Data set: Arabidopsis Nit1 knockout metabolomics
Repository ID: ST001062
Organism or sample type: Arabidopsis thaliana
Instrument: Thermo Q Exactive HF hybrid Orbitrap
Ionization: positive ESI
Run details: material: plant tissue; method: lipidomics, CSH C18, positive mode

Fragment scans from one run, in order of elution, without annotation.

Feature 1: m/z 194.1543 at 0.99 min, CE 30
[98.060, 0.014],[104.071, 0.013],[135.044, 0.054],[194.154, 1.000]

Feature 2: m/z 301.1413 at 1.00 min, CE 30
[107.069, 0.011],[219.250, 0.017],[301.143, 1.000]

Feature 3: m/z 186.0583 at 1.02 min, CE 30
[84.960, 0.006],[93.057, 0.008],[106.065, 0.059],[168.048, 0.019],[186.058, 1.000]

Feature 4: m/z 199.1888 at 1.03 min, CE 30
[74.097, 0.019],[83.086, 0.005],[84.960, 0.010],[199.189, 1.000]

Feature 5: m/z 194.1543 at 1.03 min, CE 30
[98.060, 0.012],[104.071, 0.015],[129.072, 0.007],[135.044, 0.044],[194.154, 1.000]

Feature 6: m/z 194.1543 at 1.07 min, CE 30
[98.060, 0.012],[104.071, 0.016],[135.044, 0.047],[194.154, 1.000]

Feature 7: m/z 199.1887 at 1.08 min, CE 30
[74.097, 0.020],[84.960, 0.017],[100.076, 0.005],[199.189, 1.000]

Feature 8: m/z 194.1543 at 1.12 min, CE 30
[98.060, 0.014],[104.071, 0.014],[135.044, 0.045],[194.154, 1.000]

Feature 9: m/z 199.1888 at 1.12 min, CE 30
[74.097, 0.017],[84.960, 0.013],[100.076, 0.007],[199.189, 1.000]

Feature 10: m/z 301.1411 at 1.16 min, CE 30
[115.849, 0.008],[219.218, 0.010],[223.871, 0.008],[301.143, 1.000]

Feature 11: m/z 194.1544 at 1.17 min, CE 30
[98.060, 0.014],[104.071, 0.017],[135.044, 0.044],[194.154, 1.000]

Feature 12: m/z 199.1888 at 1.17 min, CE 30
[74.097, 0.014],[84.960, 0.009],[100.076, 0.009],[199.189, 1.000]

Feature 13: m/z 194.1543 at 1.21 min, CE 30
[98.060, 0.012],[104.071, 0.014],[135.044, 0.044],[194.154, 1.000]

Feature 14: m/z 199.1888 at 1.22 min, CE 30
[74.097, 0.016],[84.960, 0.012],[100.076, 0.009],[199.189, 1.000]

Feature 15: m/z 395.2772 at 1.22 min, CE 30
[395.277, 1.000]

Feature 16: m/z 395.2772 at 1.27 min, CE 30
[395.277, 1.000]

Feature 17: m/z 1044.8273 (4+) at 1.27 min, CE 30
[70.065, 1.000],[72.081, 0.687],[86.097, 0.876],[120.081, 0.910],[183.150, 0.803],[211.144, 0.757],[360.123, 0.664],[866.372, 0.996],[923.544, 0.619],[923.874, 0.495],[1229.710, 0.446],[1230.207, 0.575],[1230.704, 0.438],[1384.792, 0.476]

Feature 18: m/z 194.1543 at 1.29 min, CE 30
[98.060, 0.012],[104.071, 0.017],[135.044, 0.049],[194.154, 1.000]

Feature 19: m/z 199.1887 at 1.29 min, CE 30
[74.097, 0.019],[84.960, 0.008],[100.076, 0.008],[199.189, 1.000]

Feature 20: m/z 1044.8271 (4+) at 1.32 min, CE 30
[70.065, 0.900],[72.081, 0.667],[86.097, 0.805],[120.081, 0.929],[183.149, 0.674],[211.144, 0.736],[360.123, 0.561],[866.372, 1.000],[867.373, 0.488],[923.546, 0.629],[923.874, 0.589],[1230.209, 0.537],[1384.799, 0.494],[1385.298, 0.483]

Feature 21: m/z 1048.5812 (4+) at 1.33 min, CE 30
[70.065, 0.769],[72.081, 0.438],[86.097, 0.695],[120.081, 0.779],[183.149, 0.553],[190.053, 0.748],[211.145, 0.666],[880.387, 1.000],[923.213, 0.456],[923.541, 0.695],[1229.712, 0.483],[1230.205, 0.653],[1384.322, 0.420],[1384.808, 0.646]

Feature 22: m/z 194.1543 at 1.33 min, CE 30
[98.060, 0.013],[104.071, 0.019],[135.044, 0.052],[194.154, 1.000]

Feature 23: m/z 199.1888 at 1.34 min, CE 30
[74.097, 0.015],[100.076, 0.010],[199.189, 1.000]

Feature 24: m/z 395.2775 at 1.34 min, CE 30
[395.277, 1.000]

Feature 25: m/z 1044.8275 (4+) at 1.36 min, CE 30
[70.065, 0.928],[72.081, 0.655],[86.097, 0.784],[120.081, 0.919],[183.149, 0.722],[211.144, 0.780],[360.122, 0.631],[866.374, 1.000],[867.373, 0.450],[923.543, 0.729],[923.875, 0.430],[1229.712, 0.394],[1230.208, 0.602],[1384.794, 0.563]

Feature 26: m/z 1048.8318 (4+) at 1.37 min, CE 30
[70.065, 0.695],[86.097, 0.587],[120.081, 0.776],[183.149, 0.546],[190.053, 0.652],[211.144, 0.569],[880.389, 1.000],[923.211, 0.488],[923.543, 0.833],[923.873, 0.521],[1230.209, 0.859],[1384.313, 0.489],[1384.794, 0.828],[1385.295, 0.589]

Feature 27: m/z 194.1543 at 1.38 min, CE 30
[98.060, 0.013],[104.071, 0.016],[135.044, 0.045],[194.154, 1.000]

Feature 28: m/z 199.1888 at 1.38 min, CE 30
[74.097, 0.016],[100.076, 0.008],[199.189, 1.000]

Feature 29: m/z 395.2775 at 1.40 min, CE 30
[395.277, 1.000],[395.397, 0.007]

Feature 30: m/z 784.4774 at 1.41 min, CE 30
[86.097, 0.080],[184.074, 1.000],[784.476, 0.123]

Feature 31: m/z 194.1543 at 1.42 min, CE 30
[98.060, 0.018],[104.071, 0.015],[135.044, 0.047],[194.154, 1.000]

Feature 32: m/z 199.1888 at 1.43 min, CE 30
[74.097, 0.019],[84.960, 0.008],[100.076, 0.010],[199.189, 1.000]

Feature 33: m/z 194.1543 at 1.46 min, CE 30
[98.060, 0.010],[104.071, 0.018],[135.044, 0.045],[194.154, 1.000]

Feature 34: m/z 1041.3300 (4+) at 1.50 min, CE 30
[70.065, 0.791],[72.081, 0.609],[86.097, 0.701],[120.081, 0.943],[183.149, 0.607],[211.144, 0.745],[326.117, 0.505],[344.128, 0.855],[850.378, 1.000],[923.547, 0.625],[1230.213, 0.723],[1230.707, 0.537],[1384.797, 0.542],[1385.296, 0.517]

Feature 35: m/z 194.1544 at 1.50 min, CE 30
[98.060, 0.013],[104.071, 0.014],[135.044, 0.040],[194.154, 1.000]

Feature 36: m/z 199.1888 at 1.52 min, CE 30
[74.097, 0.014],[84.960, 0.007],[199.189, 1.000]

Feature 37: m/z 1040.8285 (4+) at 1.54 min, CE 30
[70.065, 0.931],[72.081, 0.745],[86.097, 0.754],[120.081, 1.000],[183.149, 0.699],[211.144, 0.738],[344.128, 0.840],[850.377, 0.912],[923.544, 0.687],[923.875, 0.557],[1145.155, 0.466],[1230.208, 0.773],[1230.703, 0.468],[1384.796, 0.585]

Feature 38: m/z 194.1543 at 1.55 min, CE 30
[98.060, 0.011],[104.071, 0.014],[135.044, 0.045],[194.154, 1.000]

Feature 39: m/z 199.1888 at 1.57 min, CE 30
[74.097, 0.017],[111.117, 0.015],[199.189, 1.000]

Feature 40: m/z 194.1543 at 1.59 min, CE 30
[98.060, 0.012],[104.071, 0.015],[135.044, 0.048],[194.154, 1.000]

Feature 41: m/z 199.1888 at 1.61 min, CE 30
[74.096, 0.017],[83.086, 0.009],[199.189, 1.000]

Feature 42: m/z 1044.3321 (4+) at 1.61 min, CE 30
[70.065, 0.852],[72.081, 0.597],[86.096, 0.761],[120.081, 1.000],[183.149, 0.745],[211.144, 0.729],[358.143, 0.626],[864.389, 0.705],[923.548, 0.540],[923.877, 0.531],[1230.208, 0.695],[1230.711, 0.480],[1384.805, 0.427],[1385.305, 0.603]

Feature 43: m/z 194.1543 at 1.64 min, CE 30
[98.060, 0.015],[104.071, 0.019],[129.073, 0.010],[135.044, 0.037],[194.154, 1.000]

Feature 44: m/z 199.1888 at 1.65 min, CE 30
[74.097, 0.017],[199.189, 1.000]

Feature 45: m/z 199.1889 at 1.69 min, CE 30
[74.097, 0.016],[199.189, 1.000]

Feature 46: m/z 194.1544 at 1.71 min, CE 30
[98.060, 0.012],[104.071, 0.021],[129.073, 0.009],[135.044, 0.054],[194.154, 1.000]

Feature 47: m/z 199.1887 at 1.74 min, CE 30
[74.097, 0.016],[100.076, 0.007],[199.189, 1.000]

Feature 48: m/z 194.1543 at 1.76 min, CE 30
[98.060, 0.013],[104.071, 0.015],[129.073, 0.008],[135.044, 0.047],[194.154, 1.000]

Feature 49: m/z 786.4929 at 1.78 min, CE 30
[86.097, 0.096],[125.000, 0.045],[184.074, 1.000],[786.492, 0.125]

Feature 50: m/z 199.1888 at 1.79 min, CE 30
[74.097, 0.016],[199.189, 1.000]

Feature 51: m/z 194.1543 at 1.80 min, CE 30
[98.060, 0.012],[104.071, 0.015],[135.044, 0.044],[194.154, 1.000]

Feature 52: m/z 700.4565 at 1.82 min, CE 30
[86.097, 0.089],[125.000, 0.051],[184.074, 1.000],[700.453, 0.078]

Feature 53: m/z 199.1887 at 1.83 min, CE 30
[74.097, 0.016],[199.189, 1.000]

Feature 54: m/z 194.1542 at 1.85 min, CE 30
[98.060, 0.015],[104.071, 0.016],[135.044, 0.047],[194.154, 1.000]

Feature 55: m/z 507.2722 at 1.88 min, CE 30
[359.182, 0.007],[507.272, 1.000]

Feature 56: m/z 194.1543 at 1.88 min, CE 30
[98.060, 0.013],[104.070, 0.013],[135.044, 0.042],[194.154, 1.000]

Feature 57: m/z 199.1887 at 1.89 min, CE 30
[74.096, 0.018],[199.189, 1.000]

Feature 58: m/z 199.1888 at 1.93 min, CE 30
[74.097, 0.013],[80.948, 0.009],[100.076, 0.009],[199.189, 1.000]

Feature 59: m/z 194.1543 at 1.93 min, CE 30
[98.060, 0.013],[104.071, 0.017],[129.073, 0.010],[135.044, 0.050],[194.154, 1.000]

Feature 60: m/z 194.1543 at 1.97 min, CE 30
[98.060, 0.013],[104.071, 0.015],[135.044, 0.039],[194.154, 1.000]

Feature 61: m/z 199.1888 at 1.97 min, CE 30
[74.097, 0.016],[199.189, 1.000]

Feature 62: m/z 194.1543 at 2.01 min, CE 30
[98.060, 0.013],[104.071, 0.018],[129.073, 0.008],[135.044, 0.042],[194.154, 1.000]

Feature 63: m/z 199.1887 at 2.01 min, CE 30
[74.097, 0.016],[100.076, 0.008],[199.189, 1.000]

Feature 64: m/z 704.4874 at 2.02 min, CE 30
[86.097, 0.090],[125.000, 0.043],[184.074, 1.000],[704.489, 0.086]

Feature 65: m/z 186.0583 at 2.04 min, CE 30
[84.960, 0.006],[93.057, 0.011],[106.065, 0.064],[168.048, 0.020],[186.058, 1.000]

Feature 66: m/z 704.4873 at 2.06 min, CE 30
[86.097, 0.081],[125.000, 0.046],[184.074, 1.000],[704.487, 0.099]

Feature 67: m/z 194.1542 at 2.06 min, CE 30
[98.060, 0.014],[104.071, 0.021],[129.073, 0.007],[135.044, 0.038],[194.154, 1.000]

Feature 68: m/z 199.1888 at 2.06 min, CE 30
[74.097, 0.016],[199.189, 1.000]

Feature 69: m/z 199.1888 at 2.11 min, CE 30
[74.097, 0.019],[100.076, 0.008],[199.189, 1.000]

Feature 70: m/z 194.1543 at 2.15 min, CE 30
[98.060, 0.012],[104.071, 0.018],[129.073, 0.010],[135.044, 0.046],[194.154, 1.000]

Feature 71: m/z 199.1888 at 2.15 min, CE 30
[74.097, 0.016],[199.189, 1.000]

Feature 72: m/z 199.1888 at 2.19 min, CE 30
[74.097, 0.017],[100.076, 0.007],[199.189, 1.000]

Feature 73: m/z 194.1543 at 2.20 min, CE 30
[98.060, 0.010],[104.071, 0.031],[129.072, 0.009],[135.044, 0.049],[194.154, 1.000]

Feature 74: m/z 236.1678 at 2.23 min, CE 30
[104.071, 1.000],[105.073, 0.041],[133.104, 0.117],[135.084, 0.101],[141.001, 0.098],[171.120, 0.237],[219.048, 0.447],[219.168, 0.043],[236.168, 0.462]

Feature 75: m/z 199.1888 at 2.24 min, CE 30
[74.097, 0.017],[80.948, 0.009],[83.086, 0.007],[199.189, 1.000]

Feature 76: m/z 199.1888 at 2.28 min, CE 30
[74.097, 0.020],[199.189, 1.000]

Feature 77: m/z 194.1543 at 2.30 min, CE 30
[98.060, 0.013],[104.071, 0.031],[129.073, 0.010],[135.044, 0.048],[194.154, 1.000]

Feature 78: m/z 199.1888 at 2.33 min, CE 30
[74.096, 0.015],[199.189, 1.000]

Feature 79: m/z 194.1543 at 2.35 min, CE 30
[98.060, 0.011],[104.071, 0.016],[135.044, 0.044],[194.154, 1.000]

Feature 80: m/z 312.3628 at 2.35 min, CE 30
[78.087, 0.007],[312.363, 1.000]

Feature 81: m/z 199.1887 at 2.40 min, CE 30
[74.097, 0.016],[199.189, 1.000]

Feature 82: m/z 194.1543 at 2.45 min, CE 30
[98.060, 0.013],[104.071, 0.022],[129.073, 0.008],[135.044, 0.041],[194.154, 1.000]

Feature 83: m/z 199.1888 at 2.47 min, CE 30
[74.097, 0.019],[84.089, 0.008],[199.189, 1.000]

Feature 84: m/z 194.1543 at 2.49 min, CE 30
[98.060, 0.014],[104.071, 0.015],[135.044, 0.048],[194.154, 1.000]

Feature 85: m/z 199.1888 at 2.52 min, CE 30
[74.097, 0.015],[100.076, 0.009],[199.189, 1.000]

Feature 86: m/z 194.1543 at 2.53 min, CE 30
[98.060, 0.013],[104.071, 0.024],[129.073, 0.009],[135.044, 0.043],[194.154, 1.000]

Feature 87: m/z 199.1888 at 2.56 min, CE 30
[74.097, 0.014],[199.189, 1.000]

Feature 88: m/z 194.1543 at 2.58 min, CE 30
[98.060, 0.011],[104.071, 0.032],[129.073, 0.016],[135.044, 0.043],[194.154, 1.000]

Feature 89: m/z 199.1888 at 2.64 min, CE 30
[74.096, 0.017],[100.076, 0.007],[199.189, 1.000]

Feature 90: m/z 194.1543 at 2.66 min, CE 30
[98.060, 0.011],[104.071, 0.023],[129.073, 0.009],[135.044, 0.042],[194.154, 1.000]

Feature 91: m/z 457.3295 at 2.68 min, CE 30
[457.329, 1.000]
